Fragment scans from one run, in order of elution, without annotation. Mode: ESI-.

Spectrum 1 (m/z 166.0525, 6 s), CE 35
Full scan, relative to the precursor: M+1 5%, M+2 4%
> 68.9941 : 41
> 79.9354 : 8
> 79.9556 : 373
> 80.9635 : 30
> 122.9657 : 12
> 140.9763 : 8
> 166.0524 : 999

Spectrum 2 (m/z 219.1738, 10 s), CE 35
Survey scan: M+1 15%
> 219.0858 : 10
> 219.1291 : 11
> 219.1739 : 999
> 219.2498 : 8

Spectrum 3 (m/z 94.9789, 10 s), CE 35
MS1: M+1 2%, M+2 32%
> 76.9683 : 999
> 94.9788 : 799

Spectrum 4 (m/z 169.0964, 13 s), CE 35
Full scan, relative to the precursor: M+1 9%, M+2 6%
> 52.0018 : 18
> 69.9753 : 24
> 71.0120 : 94
> 82.0282 : 23
> 98.0571 : 23
> 112.0393 : 22
> 125.0953 : 63
> 126.0906 : 22
> 140.0690 : 22
> 152.1704 : 23
> 169.0962 : 999

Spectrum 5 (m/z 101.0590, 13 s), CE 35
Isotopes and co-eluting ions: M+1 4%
> 56.9942 : 999
> 60.9915 : 547
> 61.9868 : 146
> 99.0411 : 47
> 101.0590 : 920

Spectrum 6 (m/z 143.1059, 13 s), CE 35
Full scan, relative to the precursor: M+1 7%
> 68.9145 : 16
> 76.0455 : 14
> 78.9983 : 38
> 99.0433 : 53
> 99.9238 : 42
> 125.0588 : 17
> 143.1058 : 999

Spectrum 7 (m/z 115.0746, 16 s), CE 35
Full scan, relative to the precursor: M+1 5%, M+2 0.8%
> 61.9008 : 28
> 68.9941 : 73
> 71.0122 : 604
> 71.0485 : 132
> 115.0747 : 999

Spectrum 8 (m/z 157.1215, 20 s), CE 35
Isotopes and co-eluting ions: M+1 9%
> 64.0760 : 14
> 90.9696 : 102
> 113.0589 : 84
> 114.1436 : 18
> 140.1146 : 17
> 157.1216 : 999

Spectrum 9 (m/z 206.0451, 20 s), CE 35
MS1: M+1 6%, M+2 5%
> 79.9555 : 66
> 166.0301 : 21
> 166.0525 : 999

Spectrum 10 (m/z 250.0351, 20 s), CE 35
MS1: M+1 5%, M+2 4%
> 79.9558 : 23
> 166.0524 : 999

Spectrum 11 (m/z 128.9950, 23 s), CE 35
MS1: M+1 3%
> 51.0273 : 26
> 58.9923 : 723
> 68.9941 : 731
> 85.0282 : 107
> 128.9950 : 999

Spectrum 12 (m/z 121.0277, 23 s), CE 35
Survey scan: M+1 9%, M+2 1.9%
> 79.9555 : 137
> 93.0330 : 144
> 100.9496 : 58
> 102.1179 : 52
> 121.0277 : 999

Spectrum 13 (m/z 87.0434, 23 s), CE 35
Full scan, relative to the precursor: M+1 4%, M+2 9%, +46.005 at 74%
> 73.6373 : 38
> 75.1732 : 35
> 87.0435 : 999

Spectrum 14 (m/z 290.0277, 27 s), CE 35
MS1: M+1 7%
> 54.7875 : 32
> 91.2433 : 48
> 132.2664 : 40
> 166.0527 : 999

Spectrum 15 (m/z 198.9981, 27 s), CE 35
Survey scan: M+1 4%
> 58.9922 : 223
> 68.9941 : 288
> 128.9950 : 999
> 137.0953 : 21
> 146.9858 : 149
> 180.9420 : 23

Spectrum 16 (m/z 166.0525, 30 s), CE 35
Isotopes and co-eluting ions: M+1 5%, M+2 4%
> 68.9941 : 37
> 79.9556 : 340
> 80.9635 : 26
> 122.9656 : 13
> 140.9764 : 8
> 166.0525 : 999

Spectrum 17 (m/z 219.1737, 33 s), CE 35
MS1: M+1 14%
> 219.0781 : 7
> 219.1153 : 10
> 219.1738 : 999
> 219.2583 : 13

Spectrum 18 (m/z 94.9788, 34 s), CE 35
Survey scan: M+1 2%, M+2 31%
> 76.9683 : 999
> 94.9788 : 791

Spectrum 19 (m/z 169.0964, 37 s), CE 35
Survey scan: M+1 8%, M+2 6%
> 66.0331 : 26
> 68.0126 : 25
> 71.0121 : 62
> 81.9511 : 23
> 82.0280 : 22
> 122.8943 : 22
> 125.0952 : 75
> 169.0964 : 999

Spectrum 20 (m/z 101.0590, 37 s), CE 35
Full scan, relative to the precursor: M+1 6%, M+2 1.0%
> 56.9942 : 913
> 60.9915 : 577
> 61.9867 : 122
> 99.0409 : 51
> 101.0590 : 999

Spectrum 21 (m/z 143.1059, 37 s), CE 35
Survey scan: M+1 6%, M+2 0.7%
> 61.8879 : 12
> 62.9558 : 15
> 71.0122 : 14
> 76.9898 : 18
> 78.9983 : 42
> 99.0433 : 49
> 143.1058 : 999

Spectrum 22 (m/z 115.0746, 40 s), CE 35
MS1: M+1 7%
> 59.0124 : 43
> 68.9942 : 82
> 71.0122 : 684
> 71.0487 : 140
> 72.0159 : 42
> 98.9748 : 31
> 115.0746 : 999

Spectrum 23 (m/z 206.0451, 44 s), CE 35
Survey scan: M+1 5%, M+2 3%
> 79.9555 : 76
> 166.0525 : 999

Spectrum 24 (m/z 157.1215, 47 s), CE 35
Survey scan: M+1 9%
> 56.0662 : 15
> 80.8933 : 20
> 90.9698 : 149
> 113.0593 : 110
> 113.0666 : 16
> 129.0538 : 21
> 144.8731 : 17
> 150.9197 : 17
> 157.1216 : 999

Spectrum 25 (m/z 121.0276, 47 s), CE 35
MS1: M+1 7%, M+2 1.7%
> 50.5347 : 54
> 64.0990 : 49
> 65.4122 : 61
> 78.5496 : 55
> 79.9556 : 124
> 81.7792 : 56
> 91.2433 : 96
> 93.0328 : 196
> 107.6191 : 68
> 121.0276 : 999

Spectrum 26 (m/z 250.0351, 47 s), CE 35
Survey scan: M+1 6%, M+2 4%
> 79.9556 : 31
> 166.0525 : 999

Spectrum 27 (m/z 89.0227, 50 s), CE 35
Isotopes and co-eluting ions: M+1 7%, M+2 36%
> 71.0122 : 45
> 73.0095 : 53
> 89.0226 : 999

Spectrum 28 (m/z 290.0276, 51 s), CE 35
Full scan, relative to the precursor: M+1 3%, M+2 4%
> 53.8182 : 31
> 58.4212 : 36
> 68.7429 : 34
> 76.8756 : 30
> 80.4723 : 34
> 83.0073 : 32
> 91.2427 : 77
> 98.2111 : 40
> 100.5954 : 40
> 102.6357 : 39
> 107.8145 : 36
> 119.7352 : 41
> 120.4821 : 41
> 166.0524 : 999

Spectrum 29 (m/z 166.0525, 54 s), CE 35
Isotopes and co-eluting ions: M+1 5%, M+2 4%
> 68.9940 : 40
> 79.9556 : 348
> 80.9635 : 32
> 122.9655 : 11
> 166.0525 : 999

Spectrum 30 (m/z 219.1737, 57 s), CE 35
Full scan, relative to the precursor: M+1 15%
> 219.0844 : 12
> 219.1149 : 8
> 219.1738 : 999
> 219.2189 : 10
> 219.2528 : 6
> 219.2737 : 6

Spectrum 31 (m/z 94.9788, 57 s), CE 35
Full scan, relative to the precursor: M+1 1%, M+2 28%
> 76.9683 : 999
> 94.9788 : 792

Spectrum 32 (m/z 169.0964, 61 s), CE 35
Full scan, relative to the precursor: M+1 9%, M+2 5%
> 71.0121 : 105
> 81.9516 : 37
> 108.0624 : 20
> 125.0954 : 84
> 125.1049 : 29
> 161.1516 : 21
> 169.0964 : 999

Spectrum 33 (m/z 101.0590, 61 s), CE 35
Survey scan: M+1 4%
> 56.9942 : 999
> 60.9915 : 555
> 61.9868 : 110
> 73.0276 : 33
> 99.0408 : 28
> 101.0589 : 959

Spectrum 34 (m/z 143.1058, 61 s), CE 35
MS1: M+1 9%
> 75.9742 : 16
> 78.9981 : 25
> 85.0273 : 16
> 99.0432 : 51
> 99.9240 : 16
> 125.0593 : 17
> 143.1058 : 999

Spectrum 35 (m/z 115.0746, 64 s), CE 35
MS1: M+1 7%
> 68.9941 : 92
> 71.0122 : 603
> 71.0484 : 84
> 98.0224 : 30
> 115.0746 : 999

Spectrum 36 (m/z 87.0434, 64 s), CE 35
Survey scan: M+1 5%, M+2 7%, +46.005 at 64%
> 59.2339 : 36
> 65.2365 : 31
> 87.0434 : 999

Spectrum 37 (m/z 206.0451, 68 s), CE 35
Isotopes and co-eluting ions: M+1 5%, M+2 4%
> 79.9554 : 69
> 166.0303 : 25
> 166.0525 : 999

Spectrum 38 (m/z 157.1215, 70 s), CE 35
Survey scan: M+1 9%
> 90.9698 : 108
> 113.0589 : 77
> 113.0952 : 21
> 122.0821 : 19
> 157.1216 : 999

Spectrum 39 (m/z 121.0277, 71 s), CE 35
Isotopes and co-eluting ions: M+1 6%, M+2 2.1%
> 57.9544 : 48
> 63.9931 : 50
> 79.9557 : 82
> 93.0328 : 168
> 121.0276 : 999

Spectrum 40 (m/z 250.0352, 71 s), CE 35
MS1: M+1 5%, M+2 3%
> 79.9556 : 23
> 166.0525 : 999

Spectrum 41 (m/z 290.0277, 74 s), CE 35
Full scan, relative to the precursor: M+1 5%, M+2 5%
> 53.2460 : 32
> 58.9226 : 36
> 67.3134 : 33
> 85.2489 : 35
> 102.1715 : 39
> 166.0525 : 999
> 213.3023 : 43

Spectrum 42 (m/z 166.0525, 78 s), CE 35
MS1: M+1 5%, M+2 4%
> 68.9941 : 49
> 79.9556 : 348
> 80.9635 : 30
> 166.0525 : 999

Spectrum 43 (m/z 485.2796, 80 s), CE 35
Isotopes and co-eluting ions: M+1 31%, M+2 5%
> 53.9184 : 11
> 53.9213 : 48
> 469.2476 : 6
> 485.2797 : 999

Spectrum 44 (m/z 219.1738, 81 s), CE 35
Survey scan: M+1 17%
> 219.0813 : 10
> 219.1738 : 999
> 219.2095 : 11
> 219.2549 : 11

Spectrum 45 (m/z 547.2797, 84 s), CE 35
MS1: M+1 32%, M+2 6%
> 53.9212 : 49
> 485.2795 : 999

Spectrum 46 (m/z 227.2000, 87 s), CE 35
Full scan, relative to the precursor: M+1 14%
> 227.0985 : 9
> 227.1631 : 12
> 227.2000 : 999
> 227.2485 : 9
> 227.2893 : 13

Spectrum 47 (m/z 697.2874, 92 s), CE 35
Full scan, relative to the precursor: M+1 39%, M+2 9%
> 60.9915 : 999
> 78.9573 : 30
> 297.1243 : 41
> 367.1658 : 31

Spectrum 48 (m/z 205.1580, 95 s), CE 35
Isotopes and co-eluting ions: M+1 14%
> 205.0899 : 7
> 205.1174 : 6
> 205.1581 : 999
> 205.1905 : 8
> 205.1967 : 6
> 205.2379 : 11

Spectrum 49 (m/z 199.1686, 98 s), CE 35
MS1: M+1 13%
> 58.9923 : 24
> 68.9940 : 24
> 127.1112 : 7
> 128.9949 : 92
> 146.9854 : 11
> 155.1423 : 9
> 170.1170 : 6
> 199.1685 : 999

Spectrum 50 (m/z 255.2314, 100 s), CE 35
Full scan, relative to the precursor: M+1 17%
> 255.1273 : 11
> 255.2018 : 7
> 255.2313 : 999
> 255.2791 : 5
> 255.2864 : 10
> 255.3224 : 7

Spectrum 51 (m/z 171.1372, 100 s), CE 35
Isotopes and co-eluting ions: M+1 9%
> 96.9581 : 11
> 127.0746 : 13
> 127.1103 : 7
> 171.1371 : 999

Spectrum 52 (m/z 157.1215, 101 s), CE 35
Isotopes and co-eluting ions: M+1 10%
> 157.0664 : 13
> 157.1009 : 8
> 157.1216 : 999
> 157.1470 : 12
> 157.1694 : 13
> 157.1817 : 7

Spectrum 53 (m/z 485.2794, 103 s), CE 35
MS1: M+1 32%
> 53.9185 : 13
> 53.9214 : 47
> 469.2470 : 7
> 485.2796 : 999

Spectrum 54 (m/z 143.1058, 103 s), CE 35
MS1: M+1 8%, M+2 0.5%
> 143.0598 : 17
> 143.1058 : 999
> 143.1289 : 12
> 143.1458 : 8
> 143.1573 : 6

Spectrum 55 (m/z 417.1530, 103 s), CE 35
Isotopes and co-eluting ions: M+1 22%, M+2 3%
> 135.0433 : 999

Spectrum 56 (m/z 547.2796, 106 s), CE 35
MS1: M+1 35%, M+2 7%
> 53.9213 : 49
> 485.2795 : 999

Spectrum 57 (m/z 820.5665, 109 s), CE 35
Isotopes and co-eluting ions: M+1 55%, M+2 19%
> 78.9573 : 231
> 96.9678 : 22
> 122.9836 : 22
> 124.9991 : 498
> 127.0747 : 21
> 152.9941 : 97
> 163.0147 : 71
> 179.0097 : 77
> 181.0253 : 26
> 253.2159 : 54
> 255.2314 : 999
> 279.2313 : 21
> 281.2469 : 952
> 282.2504 : 27
> 283.2603 : 26

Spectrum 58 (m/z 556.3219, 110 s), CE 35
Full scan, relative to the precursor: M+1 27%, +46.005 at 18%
> 78.9573 : 360
> 96.9678 : 60
> 110.9835 : 32
> 111.9549 : 50
> 122.9834 : 21
> 124.9990 : 236
> 136.9991 : 24
> 151.0147 : 28
> 152.9940 : 715
> 163.0147 : 40
> 167.0094 : 20
> 171.0046 : 27
> 179.0096 : 44
> 180.0174 : 88
> 238.0839 : 31
> 255.2314 : 999
> 409.2338 : 58
> 419.2550 : 24
> 435.2499 : 30
> 464.2755 : 36

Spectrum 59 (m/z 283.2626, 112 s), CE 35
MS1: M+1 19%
> 283.1985 : 8
> 283.2624 : 999
> 283.3923 : 10

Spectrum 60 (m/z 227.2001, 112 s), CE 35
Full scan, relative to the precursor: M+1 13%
> 209.1640 : 24
> 227.2001 : 999

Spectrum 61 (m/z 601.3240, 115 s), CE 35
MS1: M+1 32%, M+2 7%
> 74.0230 : 177
> 86.0229 : 80
> 99.0546 : 114
> 128.0334 : 632
> 141.0652 : 35
> 143.0443 : 999
> 145.0598 : 44
> 146.0439 : 101
> 153.0651 : 84
> 160.0056 : 316
> 166.0967 : 53
> 167.0444 : 74
> 167.0806 : 45
> 177.0320 : 100
> 179.0443 : 275
> 181.0599 : 36
> 185.0549 : 47
> 197.0551 : 41
> 210.0866 : 308
> 254.0767 : 195
> 272.0873 : 174
> 306.0749 : 120

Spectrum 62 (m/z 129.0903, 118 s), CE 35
> 51.8488 : 218
> 60.6200 : 228
> 67.5747 : 205
> 85.0278 : 248
> 85.0643 : 360
> 87.0434 : 999
> 91.2429 : 498
> 124.4053 : 239

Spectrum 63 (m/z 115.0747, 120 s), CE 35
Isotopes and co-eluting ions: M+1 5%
> 58.9703 : 12
> 71.0120 : 29
> 88.0817 : 13
> 115.0747 : 999

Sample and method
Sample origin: Mus musculus
MS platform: Thermo Q Exactive Orbitrap
This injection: treatment: 13C-glucose infusion of dam for 3 hours; material: fetal brain; time: embryonic day 12; health: normal pregnancy (euglycemic); genotype: wild type dam; chromatography: HILIC; SeQuant ZIC-HILIC (150 x 2.1mm,5um)
Data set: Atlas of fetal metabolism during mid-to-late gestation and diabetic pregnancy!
